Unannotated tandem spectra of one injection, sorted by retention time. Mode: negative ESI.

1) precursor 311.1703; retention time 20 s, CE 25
#mass	Int.
146.9608	9
174.9559	100
242.9446	3
282.8807	5
311.1696	5

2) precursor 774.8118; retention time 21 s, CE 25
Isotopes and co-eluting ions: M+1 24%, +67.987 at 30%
#mass	Int.
76.0869	26
112.9848	41
304.9148	84
434.8741	100
554.0776	25
768.7773	25

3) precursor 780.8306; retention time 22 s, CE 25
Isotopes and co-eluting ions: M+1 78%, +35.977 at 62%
#mass	Int.
89.2972	13
99.3608	14
107.3778	13
112.9849	32
147.3089	14
215.4798	28
274.4296	14
304.9148	100
372.9090	24

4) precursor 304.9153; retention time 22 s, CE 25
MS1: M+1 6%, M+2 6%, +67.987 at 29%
#mass	Int.
146.9608	16
174.9559	100
304.9155	4

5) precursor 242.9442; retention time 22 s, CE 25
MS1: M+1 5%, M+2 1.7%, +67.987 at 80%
#mass	Int.
146.9608	26
174.9559	100

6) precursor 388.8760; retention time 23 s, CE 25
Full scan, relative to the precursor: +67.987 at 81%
#mass	Int.
113.1544	5
146.9605	6
174.9561	100
197.2162	5
378.3611	5

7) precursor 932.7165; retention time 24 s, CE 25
#mass	Int.
95.8177	45
112.9849	100
175.4082	50
208.5196	42
343.1913	52
379.8224	45

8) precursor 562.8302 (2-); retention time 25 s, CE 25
#mass	Int.
110.1560	39
112.9845	57
176.2130	41
202.8367	39
210.5009	44
213.0515	44
214.4415	39
218.9839	41
240.3181	49
274.9043	50
278.9161	100
290.9420	43
332.8849	55
473.1129	49
505.3965	46
838.1763	54
989.7952	48

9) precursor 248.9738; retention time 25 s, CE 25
#mass	Int.
112.9849	99
180.9121	24
180.9237	9
248.9739	100

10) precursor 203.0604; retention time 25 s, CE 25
#mass	Int.
114.9381	7
118.9653	9
156.9994	4
158.9976	4
161.0128	100
203.0601	22

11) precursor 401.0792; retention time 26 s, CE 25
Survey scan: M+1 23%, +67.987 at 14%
#mass	Int.
112.9849	50
174.9561	11
248.9062	11
264.8746	13
264.9374	18
313.0994	44
331.1106	100
332.8646	9
357.0881	68
387.2182	10

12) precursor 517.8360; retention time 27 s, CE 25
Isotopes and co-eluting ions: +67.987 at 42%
#mass	Int.
174.9554	100
388.4453	60
464.0868	56
479.2573	53

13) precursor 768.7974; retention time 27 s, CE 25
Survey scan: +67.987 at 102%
#mass	Int.
79.0449	36
112.9849	77
145.8968	36
174.9568	44
214.0128	100
221.1601	34
304.9162	66

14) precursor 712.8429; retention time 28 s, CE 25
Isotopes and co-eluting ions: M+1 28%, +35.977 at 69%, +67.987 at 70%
#mass	Int.
104.9535	7
112.9847	13
137.0673	7
174.9564	19
304.9149	100
364.2816	7
372.9015	12
440.8296	16
440.8935	12
539.8682	8

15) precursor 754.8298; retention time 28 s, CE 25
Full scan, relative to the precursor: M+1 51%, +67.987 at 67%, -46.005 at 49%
#mass	Int.
85.9199	34
112.9850	68
181.8549	33
204.8174	35
217.9181	44
278.9151	100
304.9146	45
346.9017	48
414.8913	71

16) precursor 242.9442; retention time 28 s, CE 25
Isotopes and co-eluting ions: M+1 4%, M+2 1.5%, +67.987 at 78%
#mass	Int.
146.9608	26
174.9559	100

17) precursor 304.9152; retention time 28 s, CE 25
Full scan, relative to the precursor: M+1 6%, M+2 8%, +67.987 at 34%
#mass	Int.
146.9609	16
174.9560	100
304.9152	4

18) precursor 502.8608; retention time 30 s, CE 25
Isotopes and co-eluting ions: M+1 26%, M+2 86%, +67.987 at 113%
#mass	Int.
174.9558	52
214.8364	12
304.9151	100
410.1714	6
434.8737	12

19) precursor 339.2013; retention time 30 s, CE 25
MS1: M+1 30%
#mass	Int.
132.0944	7
203.9384	12
209.9285	8
245.2050	7
339.2014	100

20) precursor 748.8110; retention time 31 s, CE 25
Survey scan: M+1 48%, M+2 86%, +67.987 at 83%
#mass	Int.
112.9851	75
130.1347	27
149.0219	28
216.2509	44
225.0432	32
278.9165	49
408.8748	100
476.8593	67

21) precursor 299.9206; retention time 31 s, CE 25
#mass	Int.
77.7106	30
91.4408	30
107.5476	39
121.3596	37
125.7628	35
132.6026	31
187.9420	100
191.6326	33
231.9323	45

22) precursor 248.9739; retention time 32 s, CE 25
#mass	Int.
112.9850	96
180.9122	22
180.9236	9
248.9740	100

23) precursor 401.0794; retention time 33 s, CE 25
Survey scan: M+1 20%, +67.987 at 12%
#mass	Int.
112.9851	39
148.1702	9
174.9563	13
180.9723	8
248.9035	11
264.8744	14
264.9368	16
313.1000	41
331.1102	100
357.0904	72
395.1832	10

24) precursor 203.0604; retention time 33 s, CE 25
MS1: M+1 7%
#mass	Int.
114.9380	7
118.9656	10
156.9990	5
158.9981	4
161.0130	100
203.0604	22

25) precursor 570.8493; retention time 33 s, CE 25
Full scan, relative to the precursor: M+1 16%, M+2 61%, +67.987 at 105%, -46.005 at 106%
#mass	Int.
174.9559	38
250.0109	6
304.8767	7
304.9153	100
366.8929	5
383.1679	6
397.1400	5
434.8741	31
456.9435	6

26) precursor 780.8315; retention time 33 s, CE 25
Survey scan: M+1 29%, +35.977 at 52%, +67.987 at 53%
#mass	Int.
80.9933	15
112.9848	32
174.9568	18
182.0373	14
200.9680	16
304.9146	100
333.2685	15
337.9486	15
372.9045	34
397.8215	16
440.8969	28

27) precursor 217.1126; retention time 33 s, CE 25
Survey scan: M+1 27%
#mass	Int.
87.0081	13
96.9594	24
127.8698	19
133.0178	7
140.1414	7
146.9607	41
148.9477	18
148.9573	30
149.0588	6
158.9771	7
159.8598	29
170.8835	8
175.0651	100
217.1129	21

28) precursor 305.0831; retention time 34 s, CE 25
#mass	Int.
146.9608	17
174.9559	100
305.0829	8

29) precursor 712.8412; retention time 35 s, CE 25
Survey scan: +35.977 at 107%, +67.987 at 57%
#mass	Int.
112.9847	24
174.9556	15
214.9125	12
214.9320	15
304.9153	100
372.9035	21
440.8294	10

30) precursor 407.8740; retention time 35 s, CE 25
#mass	Int.
101.6063	36
174.9566	100
213.4582	42
217.3759	38
243.7360	37

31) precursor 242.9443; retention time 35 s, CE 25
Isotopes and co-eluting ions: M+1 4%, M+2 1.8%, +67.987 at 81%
#mass	Int.
146.9608	28
174.9559	100

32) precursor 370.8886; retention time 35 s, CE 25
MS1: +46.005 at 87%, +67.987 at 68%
#mass	Int.
146.9603	12
166.9239	100
169.1066	13
174.9565	56
193.2092	11
234.9127	21
275.0633	11
279.7606	13
305.2429	15
359.9159	12

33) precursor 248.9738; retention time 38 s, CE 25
#mass	Int.
112.9849	100
180.9122	23
180.9238	10
180.9731	3
248.9740	99

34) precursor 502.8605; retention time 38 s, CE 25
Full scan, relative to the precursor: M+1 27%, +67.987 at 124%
#mass	Int.
77.8857	6
174.9553	47
214.0902	12
304.9148	100
434.8761	14

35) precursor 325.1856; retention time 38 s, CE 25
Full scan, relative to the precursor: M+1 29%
#mass	Int.
108.9230	13
126.9043	12
144.9038	7
144.9420	8
146.9611	16
174.9559	36
178.9486	8
189.0082	48
233.9895	6
301.9484	13
325.1851	100

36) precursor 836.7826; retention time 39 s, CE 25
#mass	Int.
112.9845	52
196.9223	34
214.3219	100
301.9421	45

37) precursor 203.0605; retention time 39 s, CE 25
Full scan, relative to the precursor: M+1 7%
#mass	Int.
114.9381	8
118.9658	9
156.9991	5
158.9978	4
161.0131	100
203.0606	23

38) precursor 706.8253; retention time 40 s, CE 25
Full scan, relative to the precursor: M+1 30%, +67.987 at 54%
#mass	Int.
102.9565	12
105.0873	13
112.9848	22
174.9565	37
217.9246	16
241.8309	12
304.9146	100
434.8741	86

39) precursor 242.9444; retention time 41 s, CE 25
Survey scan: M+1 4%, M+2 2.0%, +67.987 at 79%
#mass	Int.
146.9609	26
174.9561	100

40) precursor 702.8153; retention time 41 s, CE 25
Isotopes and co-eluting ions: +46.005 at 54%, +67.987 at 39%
#mass	Int.
75.0372	34
79.0664	36
102.9566	38
105.8485	37
112.9852	75
152.0404	38
174.9542	55
278.9162	76
294.8865	49
304.9142	100
414.8867	45

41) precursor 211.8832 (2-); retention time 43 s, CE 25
#mass	Int.
103.3903	6
126.9045	100
186.5044	5
211.8830	34
214.8263	12
267.8065	6
369.1786	4

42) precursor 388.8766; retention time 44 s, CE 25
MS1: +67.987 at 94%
#mass	Int.
115.9494	6
174.9562	100
184.8970	9
252.9131	9
276.8974	13

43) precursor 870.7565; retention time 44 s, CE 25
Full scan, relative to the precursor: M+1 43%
#mass	Int.
112.9852	100
133.9552	70
160.0064	79
460.9677	92

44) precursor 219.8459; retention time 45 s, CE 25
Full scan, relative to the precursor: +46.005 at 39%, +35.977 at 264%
#mass	Int.
129.8666	2
160.8419	35
161.8567	3
201.8357	1
219.8458	100

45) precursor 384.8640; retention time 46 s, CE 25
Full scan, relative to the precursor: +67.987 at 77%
#mass	Int.
77.1328	91
85.7569	90
85.8071	81
217.5415	96
272.0424	100

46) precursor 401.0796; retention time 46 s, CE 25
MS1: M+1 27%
#mass	Int.
313.0990	44
331.1103	100
331.1557	6
357.0890	74
379.8603	3
401.0838	6

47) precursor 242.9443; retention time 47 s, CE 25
#mass	Int.
82.0291	6
95.9727	3
110.0240	100
111.0195	12
122.0241	5
140.0348	16
146.1066	3
152.0348	32
153.0303	41
183.0412	4
185.0220	4
199.1329	3
200.0566	72

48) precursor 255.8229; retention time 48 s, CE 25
#mass	Int.
89.0233	7
100.0398	10
101.0238	20
119.0343	50
142.0507	4
218.1046	4
219.8458	100
220.0827	6
255.8228	6

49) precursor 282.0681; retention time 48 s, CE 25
#mass	Int.
92.9272	28
112.9850	6
150.0417	100
150.8862	9
222.0773	6
244.0661	12

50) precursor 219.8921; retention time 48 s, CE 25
#mass	Int.
91.0215	33
92.9270	6
128.0710	10
129.8670	4
160.8418	100
161.8565	4
172.0613	10
176.0750	3
219.8919	24

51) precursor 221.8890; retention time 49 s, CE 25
#mass	Int.
107.0495	11
112.9851	8
115.9201	4
162.8388	52
163.0398	7
177.9130	4
178.0872	17
180.0665	100
221.8887	13

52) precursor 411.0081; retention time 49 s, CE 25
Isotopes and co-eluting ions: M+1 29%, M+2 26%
#mass	Int.
92.9273	6
94.9243	4
301.9491	3
353.0506	52
375.0322	100

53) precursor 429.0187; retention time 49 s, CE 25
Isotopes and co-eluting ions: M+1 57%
#mass	Int.
92.9274	13
94.9245	6
371.0610	100

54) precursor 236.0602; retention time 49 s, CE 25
#mass	Int.
79.9571	3
88.0396	32
92.9273	11
94.9242	31
103.9195	4
107.0165	36
112.9850	10
119.9463	26
128.0352	5
128.0714	5
147.0451	7
152.8834	5
154.8812	5
164.0718	4
192.0527	100
213.8569	3
214.8665	7
236.0589	8

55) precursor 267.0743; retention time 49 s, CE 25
#mass	Int.
92.9272	100
135.0307	22
150.8863	36
208.8453	11
267.0742	34

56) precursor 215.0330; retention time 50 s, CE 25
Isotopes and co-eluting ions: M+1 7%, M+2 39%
#mass	Int.
89.0235	64
94.9242	53
96.9213	58
101.0238	9
113.0242	17
119.0347	7
143.0347	11
146.9827	26
148.0439	13
154.9468	15
157.0364	11
161.0455	12
179.0561	38
215.0338	100

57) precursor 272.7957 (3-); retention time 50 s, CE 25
#mass	Int.
92.9272	35
94.9243	100
96.9212	53
96.9593	7
104.9534	4
146.9826	23
152.8829	28
154.8803	56
156.8782	7
212.8391	25
214.8361	14
215.2575	5
227.0678	4
272.7970	4
280.1666	3
387.6070	3
416.1751	3
449.2982	6

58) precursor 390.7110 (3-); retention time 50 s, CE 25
#mass	Int.
94.9242	4
102.9561	100
112.9848	20
170.9443	16
187.0145	12
192.0488	43
197.0431	5
238.9322	28
250.0084	14
289.1033	8
323.0054	6

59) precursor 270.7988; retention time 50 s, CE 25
#mass	Int.
89.0234	5
92.9273	3
94.9243	8
116.0500	3
203.0828	100
225.0650	31

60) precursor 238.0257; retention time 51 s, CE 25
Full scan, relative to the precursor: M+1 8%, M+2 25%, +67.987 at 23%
#mass	Int.
102.9560	11
180.0666	100
202.0488	7
238.0259	47

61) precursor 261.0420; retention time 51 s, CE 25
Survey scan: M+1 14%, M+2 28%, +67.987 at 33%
#mass	Int.
92.9275	3
203.0342	4
203.0517	7
203.0828	100
225.0658	8
261.0382	51

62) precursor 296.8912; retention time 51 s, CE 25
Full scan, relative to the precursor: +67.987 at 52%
#mass	Int.
92.9272	100
102.9560	52
160.9155	6

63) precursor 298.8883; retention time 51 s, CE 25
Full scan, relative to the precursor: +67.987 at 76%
#mass	Int.
89.0238	6
94.9243	100
102.9560	32
104.9531	25
146.9822	9
162.9122	6
185.0577	4

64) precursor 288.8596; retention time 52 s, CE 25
#mass	Int.
92.9273	29
94.9177	6
94.9242	47
110.0240	13
111.0190	17
146.9828	4
152.8832	7
171.0596	52
187.9990	4
192.0491	49
200.0573	23
203.0821	10
215.9814	4
216.0007	5
220.8716	4
243.0349	6
243.0630	100
257.9442	4

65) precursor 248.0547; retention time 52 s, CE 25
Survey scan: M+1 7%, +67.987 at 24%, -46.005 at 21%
#mass	Int.
112.9849	5
180.0665	100
202.0487	23
248.0548	8

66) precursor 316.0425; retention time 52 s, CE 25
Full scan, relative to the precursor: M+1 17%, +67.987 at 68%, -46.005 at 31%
#mass	Int.
112.9850	32
164.0711	4
180.0665	100
184.0559	3
202.0487	72
220.0593	5
248.0549	100
270.0369	24

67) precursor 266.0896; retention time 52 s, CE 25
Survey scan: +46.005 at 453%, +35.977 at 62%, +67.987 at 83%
#mass	Int.
89.0235	7
100.0397	6
101.0236	18
112.9849	9
113.9882	5
115.0201	100
119.0343	30
130.0616	4
130.0867	10
131.0369	9
134.0467	42
160.0400	6
180.0666	4
198.0746	9

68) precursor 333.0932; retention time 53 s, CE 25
#mass	Int.
112.9850	100
180.9731	7
192.0488	13

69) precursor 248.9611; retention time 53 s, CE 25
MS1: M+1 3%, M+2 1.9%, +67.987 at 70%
#mass	Int.
112.9850	100
181.0504	3
181.0700	5
203.0827	3

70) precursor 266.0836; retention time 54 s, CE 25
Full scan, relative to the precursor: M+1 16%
#mass	Int.
100.0397	2
101.0237	6
112.9850	3
113.9881	2
114.0232	2
115.0202	57
119.0344	9
130.0868	2
131.0372	8
132.0447	2
134.0467	13
160.0401	5
180.0665	2
198.0754	2
266.0848	100

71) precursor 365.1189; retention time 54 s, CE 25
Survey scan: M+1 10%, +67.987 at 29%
#mass	Int.
92.9269	8
93.0339	14
112.9849	92
114.0376	17
128.9587	17
149.0604	29
156.0306	8
169.0979	89
174.0554	10
211.1249	8
217.0373	6
230.0569	6
250.0548	12
255.1134	34
271.0769	42
287.1411	100
365.1195	53

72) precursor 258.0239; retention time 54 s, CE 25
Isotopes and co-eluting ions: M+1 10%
#mass	Int.
89.0236	10
150.0555	4
168.0664	32
190.0535	3
197.9940	1
258.0238	100

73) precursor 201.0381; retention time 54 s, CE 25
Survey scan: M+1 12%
#mass	Int.
89.0236	100
201.0385	10

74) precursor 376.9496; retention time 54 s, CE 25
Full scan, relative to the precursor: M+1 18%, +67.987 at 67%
#mass	Int.
89.0236	29
104.9531	8
112.9850	18
157.0116	100
224.9998	5
316.9290	35
358.9758	7

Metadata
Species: Homo sapiens
Acquired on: ABI Sciex 6600 TripleTOF
Genotype: wild type
Strain: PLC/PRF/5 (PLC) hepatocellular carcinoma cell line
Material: Cultured cells
This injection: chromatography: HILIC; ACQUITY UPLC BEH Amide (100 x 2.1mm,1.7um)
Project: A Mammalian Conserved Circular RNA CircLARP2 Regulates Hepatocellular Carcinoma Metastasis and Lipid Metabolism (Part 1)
